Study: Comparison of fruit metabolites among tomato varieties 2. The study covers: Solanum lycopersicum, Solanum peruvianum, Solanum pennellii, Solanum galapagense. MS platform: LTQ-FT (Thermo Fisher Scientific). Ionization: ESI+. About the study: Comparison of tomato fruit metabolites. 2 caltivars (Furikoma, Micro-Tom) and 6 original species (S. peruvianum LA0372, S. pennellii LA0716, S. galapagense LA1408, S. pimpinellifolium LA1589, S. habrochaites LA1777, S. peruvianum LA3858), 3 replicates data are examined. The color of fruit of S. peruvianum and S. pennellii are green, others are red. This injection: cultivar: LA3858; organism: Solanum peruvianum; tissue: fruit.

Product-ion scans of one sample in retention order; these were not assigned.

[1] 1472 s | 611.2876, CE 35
strong (>30%): 398.275 399.233 449.225 450.204 579.343
medium (5-30%): 195.074 367.242 397.284 438.268 448.204

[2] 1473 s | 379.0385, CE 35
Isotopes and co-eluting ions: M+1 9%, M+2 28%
strong (>30%): 310.945
medium (5-30%): 309.968

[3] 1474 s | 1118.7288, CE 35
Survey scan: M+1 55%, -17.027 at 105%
strong (>30%): 408.037 776.293 804.554 825.542 856.742 924.057 937.252 968.303 1020.567 1101.297

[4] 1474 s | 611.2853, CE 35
strong (>30%): 398.232 399.349 449.251 450.221 579.274
medium (5-30%): 195.121 367.314 397.200 438.212 448.222

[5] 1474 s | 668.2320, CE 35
strong (>30%): 344.118
medium (5-30%): 207.183 300.221 506.023 650.266
weak (<5%): 314.095 403.034 475.434 587.159 607.459

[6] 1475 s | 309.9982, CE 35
strong (>30%): 246.046 268.026 282.009
medium (5-30%): 201.989 204.019 208.096 209.149 244.039 245.186 247.047

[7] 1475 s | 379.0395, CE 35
strong (>30%): 310.960
medium (5-30%): 310.012

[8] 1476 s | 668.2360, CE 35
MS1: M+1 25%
strong (>30%): 344.232
medium (5-30%): 300.176 506.231
weak (<5%): 207.215 324.857 368.970 475.257 607.369 608.299 650.131

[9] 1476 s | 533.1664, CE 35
strong (>30%): 339.081 515.025
medium (5-30%): 177.079 328.983 390.975 409.110 466.290 497.463
weak (<5%): 359.031 480.109

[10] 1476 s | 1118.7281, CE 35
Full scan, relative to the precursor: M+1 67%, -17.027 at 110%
strong (>30%): 831.200 956.209 986.792 1044.499 1086.354

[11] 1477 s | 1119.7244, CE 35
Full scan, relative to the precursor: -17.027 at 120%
strong (>30%): 430.291 470.414 647.416 795.227 919.923 929.740 939.230 972.247 1021.406 1101.720

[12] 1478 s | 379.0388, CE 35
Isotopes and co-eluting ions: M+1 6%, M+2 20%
strong (>30%): 310.033 310.971

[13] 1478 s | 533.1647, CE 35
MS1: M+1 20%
strong (>30%): 339.201 515.116
medium (5-30%): 177.155 329.133 359.003 391.004 408.951 466.836
weak (<5%): 353.024 457.405

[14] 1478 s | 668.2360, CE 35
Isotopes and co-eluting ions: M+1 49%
strong (>30%): 300.141 344.224
medium (5-30%): 207.091 368.844 607.539 632.196 650.297
weak (<5%): 475.187 506.193 608.570

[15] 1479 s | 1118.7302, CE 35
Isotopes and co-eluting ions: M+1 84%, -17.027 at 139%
strong (>30%): 823.507 986.464
medium (5-30%): 1015.534

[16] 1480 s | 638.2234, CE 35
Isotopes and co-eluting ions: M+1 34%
strong (>30%): 314.164
weak (<5%): 325.143 476.127

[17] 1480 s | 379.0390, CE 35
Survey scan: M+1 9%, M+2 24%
strong (>30%): 310.059 310.959

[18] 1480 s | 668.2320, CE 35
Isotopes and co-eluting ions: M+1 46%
strong (>30%): 300.183
medium (5-30%): 207.100 344.126 368.797 475.130 506.078 608.479 650.247
weak (<5%): 607.470 631.805

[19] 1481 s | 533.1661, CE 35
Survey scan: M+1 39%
strong (>30%): 339.097 515.066
medium (5-30%): 177.185 362.061 391.106 452.084 466.157 466.817 480.495 516.259

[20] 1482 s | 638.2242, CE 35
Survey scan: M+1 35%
strong (>30%): 314.143
weak (<5%): 324.973 476.204

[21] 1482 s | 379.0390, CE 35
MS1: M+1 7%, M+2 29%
strong (>30%): 310.964
medium (5-30%): 309.995

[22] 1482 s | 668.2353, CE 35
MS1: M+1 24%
strong (>30%): 300.194
medium (5-30%): 207.143 344.209 368.943 506.024 607.396 608.388 650.082
weak (<5%): 606.604 631.958

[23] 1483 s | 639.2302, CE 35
strong (>30%): 314.121 315.175
medium (5-30%): 486.166 621.120
weak (<5%): 324.964 351.209 460.021 476.176 477.175 551.928

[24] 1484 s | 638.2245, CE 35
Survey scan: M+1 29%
strong (>30%): 314.150
weak (<5%): 324.930 476.010

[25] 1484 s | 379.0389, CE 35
strong (>30%): 310.996
medium (5-30%): 310.007

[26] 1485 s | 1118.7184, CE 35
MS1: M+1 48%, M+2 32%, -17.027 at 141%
strong (>30%): 915.081 1057.378 1100.677
medium (5-30%): 746.462 766.737 920.323 944.270 1056.257 1101.365

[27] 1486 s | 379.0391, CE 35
strong (>30%): 309.998 310.990

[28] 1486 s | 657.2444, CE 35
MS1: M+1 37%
strong (>30%): 639.079
medium (5-30%): 481.147 507.261 621.111
weak (<5%): 328.050 354.100 463.196 466.216 482.040 504.301

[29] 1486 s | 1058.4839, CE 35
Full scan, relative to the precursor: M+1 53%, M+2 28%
strong (>30%): 440.362
medium (5-30%): 422.350 602.356 926.451
weak (<5%): 584.432 734.563 896.422 1040.247

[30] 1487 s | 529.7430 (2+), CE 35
strong (>30%): 400.262 463.227 511.262 520.670
medium (5-30%): 353.226 411.450 454.414 464.088 659.517 719.793
